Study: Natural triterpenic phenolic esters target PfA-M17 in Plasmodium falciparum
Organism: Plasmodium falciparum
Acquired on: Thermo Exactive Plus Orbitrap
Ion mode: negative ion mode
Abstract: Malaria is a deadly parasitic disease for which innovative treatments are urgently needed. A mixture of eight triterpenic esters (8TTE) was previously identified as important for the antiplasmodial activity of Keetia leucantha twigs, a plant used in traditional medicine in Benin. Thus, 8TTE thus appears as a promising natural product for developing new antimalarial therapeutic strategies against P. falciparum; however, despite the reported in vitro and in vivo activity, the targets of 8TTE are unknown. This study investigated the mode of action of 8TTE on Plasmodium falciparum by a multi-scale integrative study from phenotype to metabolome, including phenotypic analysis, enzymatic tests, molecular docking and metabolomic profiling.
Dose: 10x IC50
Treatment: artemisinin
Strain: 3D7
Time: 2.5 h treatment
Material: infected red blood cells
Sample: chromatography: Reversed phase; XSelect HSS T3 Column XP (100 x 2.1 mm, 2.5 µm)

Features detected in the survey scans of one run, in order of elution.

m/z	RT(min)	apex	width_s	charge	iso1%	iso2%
360.253	20.29	5.4e5	4	-	-	-
463.317	20.29	3.5e6	6	1	28	-
350.233	20.30	3.2e6	6	1	22	-
441.333	20.30	1.5e6	11	1	26	-
401.265	20.30	9.2e5	5	-	-	-
455.421	20.30	6.4e5	13	-	-	-
703.456	20.31	6.2e5	4	-	-	-
669.451	20.31	5.5e5	3	-	-	-
619.435	20.32	5.5e6	3	1	34	-
387.286	20.32	1.9e6	11	1	24	-
568.542	20.32	9.3e5	8	1	37	-
335.234	20.33	4.3e6	5	1	21	-
334.238	20.33	1.3e6	8	1	23	68
410.302	20.33	6.9e5	6	-	-	-
621.452	20.33	5.4e5	3	-	-	-
329.244	20.34	1.1e6	8	-	-	-
433.247	20.35	1.1e6	6	1	17	32
443.385	20.36	7.4e5	5	-	-	-
466.364	20.37	1.5e6	4	1	31	-
333.231	20.38	4.4e6	4	-	-	-
297.254	20.38	4.4e6	4	1	18	-
332.224	20.38	4.1e6	8	1	17	-
435.286	20.38	2.4e6	10	1	28	-
385.307	20.38	1.7e6	8	1	22	-
335.229	20.38	1.6e6	4	1	16	-
434.291	20.38	6.6e5	6	-	-	-
457.328	20.38	5.5e5	55	-	-	-
461.302	20.39	1.5e6	9	1	28	-
479.312	20.39	9.0e5	49	1	33	-
297.153	20.39	7.7e5	6	-	-	-
368.199	20.39	7.4e5	4	-	-	-
469.437	20.39	6.3e5	11	-	-	-
420.275	20.39	5.8e5	6	-	-	-
375.242	20.40	1.7e6	4	1	19	28
465.297	20.41	1.5e6	6	1	27	-
279.244	20.41	7.9e5	4	-	-	-
437.338	20.42	2.5e6	6	1	27	-
308.223	20.42	1.2e6	8	1	20	-
407.280	20.42	8.6e5	4	-	-	-
364.260	20.42	5.7e5	5	-	-	-
262.181	20.43	3.5e6	5	1	17	-
263.165	20.43	2.5e6	12	1	18	-
288.218	20.43	9.7e5	10	-	-	-
390.289	20.43	8.9e5	6	-	-	-
354.312	20.43	8.8e5	5	-	-	-
610.479	20.43	6.3e5	4	1	40	-
640.490	20.43	5.9e5	5	-	-	-
414.333	20.43	2.5e6	6	1	25	-
400.270	20.43	7.2e5	8	1	22	-
624.495	20.43	6.6e5	6	1	42	-
265.181	20.43	5.5e5	8	-	-	-
431.291	20.43	5.5e5	8	-	-	-
336.254	20.44	9.2e5	25	1	24	-
570.448	20.44	8.7e5	4	1	34	-
376.232	20.45	2.4e6	6	1	15	-
375.235	20.45	1.2e6	5	1	15	29
331.228	20.45	6.5e5	4	-	-	-
343.296	20.47	3.3e6	5	1	21	-
347.234	20.47	1.0e6	6	1	25	-
331.260	20.47	8.2e5	6	-	-	-
368.244	20.48	2.9e6	6	1	21	-
250.181	20.48	1.5e6	12	1	17	-
323.270	20.48	6.2e5	12	-	-	-
397.307	20.49	3.7e6	6	1	25	-
267.208	20.50	3.6e6	6	1	16	-
407.291	20.50	2.4e6	6	1	27	-
373.262	20.50	1.3e6	5	1	23	-
467.312	20.50	1.2e6	8	1	27	-
393.349	20.50	1.1e6	5	1	25	-
428.265	20.50	5.8e5	11	-	-	-
340.249	20.51	4.2e6	11	1	19	-
425.338	20.51	3.4e6	5	1	26	-
414.297	20.51	2.1e6	6	1	21	-
371.328	20.51	1.0e6	5	1	23	-
401.257	20.51	9.9e5	6	-	-	-
447.307	20.51	6.4e5	8	-	-	-
320.200	20.51	5.7e5	5	-	-	-
413.283	20.51	5.7e5	4	-	-	-
457.290	20.51	5.6e5	5	-	-	-
427.236	20.51	5.5e5	5	-	-	-
365.281	20.52	2.7e6	6	1	22	-
375.265	20.52	2.5e6	6	1	25	-
321.218	20.52	5.9e5	6	-	-	-
354.265	20.54	5.1e6	10	1	22	-
320.223	20.54	1.9e6	6	1	21	-
298.238	20.55	1.4e6	7	1	18	-
676.162	20.55	1.1e6	10	-	-	-
471.380	20.55	9.9e5	8	1	27	-
346.202	20.55	7.7e5	8	1	23	-
535.375	20.55	6.0e5	6	-	-	-
455.385	20.56	3.0e6	6	1	28	-
307.239	20.56	1.0e6	6	1	20	-
302.233	20.57	3.4e6	5	1	18	-
477.333	20.58	8.8e5	8	1	27	-
405.312	20.58	5.3e5	26	-	-	-
523.375	20.58	3.9e6	6	1	31	5
389.281	20.58	7.1e5	7	1	36	-
346.260	20.59	4.1e6	6	1	20	-
416.265	20.59	1.4e6	7	1	24	-
349.249	20.60	3.1e6	5	1	20	-
309.174	20.60	1.2e6	5	-	-	-
422.291	20.60	1.1e6	6	1	21	-
254.249	20.60	1.1e6	4	-	-	-
269.212	20.60	1.1e6	6	1	20	-
454.329	20.60	8.4e5	6	1	26	-
366.265	20.60	7.8e5	16	-	-	-
491.349	20.60	6.5e5	6	-	-	-
463.300	20.60	6.5e5	6	-	-	-
431.312	20.60	6.2e5	7	-	-	-
401.302	20.61	2.6e6	7	1	21	-
316.249	20.61	7.7e5	5	-	-	-
279.233	20.61	7.1e5	9	-	-	-
374.254	20.61	5.7e5	15	-	-	-
461.323	20.61	5.5e5	5	-	-	-
410.291	20.61	5.4e5	6	-	-	-
453.333	20.62	2.2e6	16	1	29	10
419.292	20.62	1.9e6	14	1	18	-
331.239	20.62	5.6e5	6	-	-	-
481.401	20.63	2.6e6	7	1	29	-
370.260	20.63	2.6e6	6	1	20	-
403.237	20.63	8.9e5	7	1	21	32
511.375	20.63	6.2e5	20	1	32	-
442.336	20.63	5.5e5	6	-	-	-
427.281	20.64	5.1e6	6	1	25	9
385.343	20.64	3.6e6	5	1	25	-
383.291	20.64	2.4e6	15	1	24	-
389.257	20.64	2.2e6	6	1	18	31
476.385	20.64	1.2e6	6	1	35	-
447.360	20.64	8.0e5	12	1	29	-
406.236	20.64	7.2e5	6	-	-	-
526.458	20.64	7.0e5	11	-	-	-
252.160	20.65	1.1e6	6	-	-	-
483.343	20.66	5.3e6	7	1	29	4
321.254	20.66	6.8e5	5	-	-	-
321.218	20.66	6.3e5	7	-	-	-
348.254	20.67	2.8e6	6	1	21	-
452.385	20.67	1.7e6	6	-	-	-
449.302	20.67	1.7e6	6	1	28	-
443.312	20.67	7.6e5	9	1	22	-
415.317	20.68	4.1e6	9	1	25	-
361.263	20.68	3.7e6	6	1	19	30
325.286	20.68	3.1e6	5	1	22	-
355.296	20.68	2.2e6	7	1	20	-
413.338	20.68	1.1e6	5	1	26	-
445.307	20.68	9.4e5	5	1	31	-
388.226	20.68	8.7e5	6	1	26	32
310.239	20.68	7.3e5	7	-	-	-
455.421	20.69	2.1e6	11	1	29	-
391.273	20.69	1.1e6	8	1	16	30
353.317	20.69	9.2e5	7	1	25	-
440.301	20.69	6.3e5	6	-	-	-
386.291	20.70	4.3e6	5	1	21	6
302.233	20.72	2.1e6	5	1	18	-
311.168	20.72	1.3e6	9	1	19	-
465.333	20.73	2.0e6	7	1	28	-
277.181	20.73	7.1e5	7	-	-	-
523.375	20.74	5.1e6	6	1	33	6
357.239	20.74	2.0e6	5	1	20	-
379.260	20.75	1.2e6	6	1	22	-
379.296	20.75	8.3e5	15	1	25	-
353.200	20.75	6.5e5	5	-	-	-
354.265	20.76	2.3e6	9	1	24	-
459.299	20.76	1.1e6	15	1	23	26
439.281	20.76	1.0e6	5	1	24	20
421.380	20.76	7.7e5	14	1	27	-
399.322	20.77	4.6e6	15	1	25	-
262.181	20.77	2.4e6	4	1	17	-
256.192	20.77	1.6e6	5	1	12	-
466.364	20.77	1.1e6	5	1	31	-
271.228	20.77	1.0e6	6	1	19	-
451.354	20.77	6.9e5	10	1	36	-
453.369	20.78	1.4e6	11	-	-	-
596.573	20.78	7.3e5	6	1	41	-
439.317	20.80	3.5e6	7	1	26	-
449.302	20.80	2.4e6	5	1	26	-
373.307	20.80	1.0e6	6	1	23	-
321.231	20.80	8.9e5	4	-	-	-
493.364	20.80	7.1e5	17	1	29	-
473.323	20.80	6.1e5	6	1	30	-
428.349	20.81	5.4e6	6	1	24	-
447.307	20.81	1.3e6	11	-	-	-
404.305	20.81	1.3e6	6	-	-	-
368.328	20.81	6.0e5	6	-	-	-
322.239	20.83	1.3e6	10	1	21	-
403.296	20.83	1.1e6	9	1	14	-
413.374	20.83	8.8e5	10	1	25	-
380.280	20.83	8.0e5	8	1	22	-
415.354	20.83	5.8e5	7	-	-	-
430.328	20.83	5.4e5	22	-	-	-
397.307	20.84	3.2e6	14	1	22	-
455.349	20.84	1.2e6	12	1	25	-
424.354	20.84	5.8e5	6	-	-	-
389.291	20.84	5.7e5	8	-	-	-
269.223	20.85	5.3e6	8	1	16	-
352.249	20.85	2.0e6	10	1	23	-
264.197	20.85	1.4e6	10	1	19	-
373.262	20.85	1.1e6	8	1	23	-
359.255	20.86	4.8e6	6	1	19	-
481.328	20.86	2.9e6	5	1	26	-
445.307	20.86	1.5e6	5	1	25	-
